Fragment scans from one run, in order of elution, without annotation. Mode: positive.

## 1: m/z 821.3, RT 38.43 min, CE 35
803.1 : 13, 802.4 : 11, 799.4 : 25, 798.3 : 46, 784.0 : 33, 722.2 : 7, 714.2 : 7, 697.4 : 8, 692.4 : 8, 682.3 : 9, 679.7 : 23, 675.1 : 21, 673.2 : 74, 641.2 : 18, 628.4 : 26, 612.9 : 9, 581.9 : 7, 577.0 : 9, 567.2 : 100, 553.0 : 15, 527.3 : 21, 497.5 : 18, 439.2 : 33, 421.3 : 11, 405.2 : 41, 367.3 : 19, 341.1 : 7, 273.5 : 11

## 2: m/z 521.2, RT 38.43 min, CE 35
511.6 : 6, 503.1 : 100, 502.0 : 8, 493.5 : 13, 491.1 : 17, 489.4 : 4, 484.9 : 20, 477.5 : 7, 461.1 : 3, 460.2 : 21, 449.2 : 9, 439.0 : 8, 428.8 : 6, 417.1 : 9, 399.3 : 5, 395.2 : 6, 359.2 : 14, 351.2 : 8, 338.6 : 13, 329.2 : 7, 328.2 : 5, 310.8 : 5, 304.0 : 4, 297.0 : 6, 283.4 : 5, 191.9 : 5, 175.2 : 5, 162.9 : 7

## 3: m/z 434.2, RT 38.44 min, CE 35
419.2 : 10, 418.3 : 35, 401.2 : 9, 400.2 : 27, 394.9 : 11, 391.1 : 100, 390.3 : 26, 378.1 : 11, 377.1 : 16, 375.9 : 22, 355.1 : 18, 348.0 : 39, 329.6 : 15, 318.0 : 8, 298.1 : 9, 287.9 : 55, 275.9 : 11, 270.7 : 17, 269.8 : 20, 268.6 : 10, 259.2 : 9, 255.3 : 11, 254.4 : 10, 228.9 : 13, 211.2 : 15, 186.8 : 8, 185.8 : 12, 129.0 : 8

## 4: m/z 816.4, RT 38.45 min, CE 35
807.7 : 14, 800.4 : 19, 799.5 : 25, 798.3 : 100, 781.3 : 15, 770.4 : 15, 750.4 : 6, 743.6 : 11, 724.7 : 18, 685.5 : 12, 683.7 : 13, 670.4 : 4, 669.3 : 13, 661.3 : 4, 651.1 : 15, 630.7 : 22, 539.2 : 16, 464.2 : 6, 454.2 : 5, 355.2 : 19, 334.3 : 5, 297.8 : 15, 272.1 : 8

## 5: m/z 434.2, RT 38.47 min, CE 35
416.3 : 52, 405.5 : 4, 389.0 : 3, 371.3 : 5, 370.6 : 5, 353.2 : 14, 311.2 : 3, 310.4 : 7, 309.1 : 3, 302.0 : 4, 285.7 : 8, 272.8 : 4, 268.6 : 100, 267.6 : 25, 266.8 : 3, 254.7 : 51, 253.8 : 24, 227.1 : 6, 213.2 : 3, 209.0 : 13, 193.0 : 5, 191.1 : 10, 175.1 : 16, 173.1 : 3, 132.9 : 4, 106.9 : 8

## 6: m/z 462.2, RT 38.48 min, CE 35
445.4 : 29, 444.1 : 53, 426.4 : 69, 425.5 : 58, 420.9 : 15, 418.4 : 57, 404.4 : 36, 387.9 : 67, 360.0 : 16, 336.0 : 40, 335.2 : 14, 331.1 : 83, 329.3 : 15, 328.2 : 11, 326.6 : 10, 314.2 : 91, 313.6 : 34, 308.3 : 100, 283.2 : 35, 281.9 : 32, 276.5 : 31, 268.5 : 61, 255.0 : 48, 254.3 : 37, 206.8 : 16, 192.8 : 8, 179.0 : 14, 138.0 : 24

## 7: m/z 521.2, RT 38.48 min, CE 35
504.6 : 17, 503.3 : 100, 484.9 : 53, 479.3 : 43, 477.1 : 97, 476.0 : 21, 475.3 : 14, 462.3 : 13, 461.2 : 47, 440.1 : 27, 415.3 : 36, 406.0 : 9, 391.9 : 66, 380.2 : 16, 373.2 : 23, 359.2 : 70, 356.2 : 29, 347.1 : 52, 340.4 : 36, 323.1 : 45, 311.3 : 24, 257.4 : 40, 230.0 : 33, 173.2 : 7, 163.2 : 34

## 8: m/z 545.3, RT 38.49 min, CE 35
536.8 : 6, 536.0 : 4, 527.9 : 6, 527.1 : 100, 516.1 : 17, 511.4 : 3, 508.9 : 8, 504.6 : 4, 502.3 : 4, 500.5 : 7, 485.4 : 14, 483.4 : 4, 471.1 : 8, 455.1 : 5, 440.5 : 8, 421.1 : 6, 415.7 : 14, 384.1 : 3, 383.1 : 95, 378.9 : 12, 365.1 : 99, 347.2 : 56, 337.3 : 6, 330.0 : 4, 329.2 : 8, 283.3 : 5, 245.0 : 3

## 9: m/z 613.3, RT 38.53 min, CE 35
604.3 : 8, 595.2 : 100, 580.5 : 8, 579.6 : 20, 577.1 : 7, 567.1 : 29, 563.5 : 11, 514.2 : 45, 507.3 : 13, 505.0 : 8, 492.0 : 13, 485.0 : 6, 484.2 : 28, 479.3 : 7, 478.3 : 7, 476.3 : 6, 451.0 : 25, 405.4 : 5, 361.2 : 7, 355.3 : 5, 345.1 : 6, 306.4 : 8, 305.1 : 5, 303.1 : 6, 289.1 : 64, 270.8 : 5, 227.1 : 13, 217.0 : 7

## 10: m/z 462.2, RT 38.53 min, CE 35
444.3 : 100, 432.3 : 11, 430.9 : 12, 429.9 : 18, 426.4 : 10, 422.3 : 38, 418.3 : 10, 417.4 : 21, 416.2 : 14, 407.7 : 29, 404.3 : 13, 402.9 : 6, 398.9 : 26, 391.2 : 11, 390.1 : 15, 378.2 : 17, 367.8 : 10, 341.7 : 9, 341.1 : 23, 330.4 : 89, 329.1 : 15, 314.1 : 27, 307.9 : 54, 265.2 : 28, 227.2 : 35, 225.1 : 29, 201.8 : 8, 156.1 : 35

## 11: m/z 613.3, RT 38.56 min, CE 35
595.4 : 30, 594.6 : 10, 593.0 : 21, 578.0 : 13, 574.7 : 8, 569.2 : 8, 567.0 : 42, 555.1 : 10, 514.3 : 20, 492.0 : 5, 489.9 : 7, 484.1 : 19, 478.7 : 5, 464.3 : 6, 460.6 : 6, 451.1 : 8, 433.3 : 5, 414.4 : 5, 403.9 : 5, 355.2 : 12, 319.2 : 9, 318.1 : 8, 304.0 : 9, 301.4 : 6, 289.0 : 100, 280.1 : 5, 253.1 : 25, 235.2 : 13

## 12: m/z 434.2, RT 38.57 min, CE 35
416.2 : 100, 415.4 : 27, 398.1 : 7, 389.3 : 13, 371.2 : 44, 370.3 : 9, 353.3 : 18, 335.2 : 12, 312.8 : 9, 287.2 : 7, 268.6 : 68, 268.0 : 25, 267.3 : 13, 266.3 : 8, 254.6 : 49, 227.1 : 16, 226.1 : 15, 225.1 : 14, 209.1 : 71, 208.3 : 11, 207.5 : 8, 193.1 : 36, 191.0 : 24, 175.0 : 76, 173.1 : 17, 167.1 : 6, 133.0 : 11, 106.7 : 6

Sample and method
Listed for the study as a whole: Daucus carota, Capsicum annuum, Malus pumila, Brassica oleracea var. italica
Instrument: LTQ-FT (Thermo Fisher Scientific)
Sample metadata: isolate: KDRI2022_SE62_KP014; tissue: fruit; organism: Cucurbita maxima
Study: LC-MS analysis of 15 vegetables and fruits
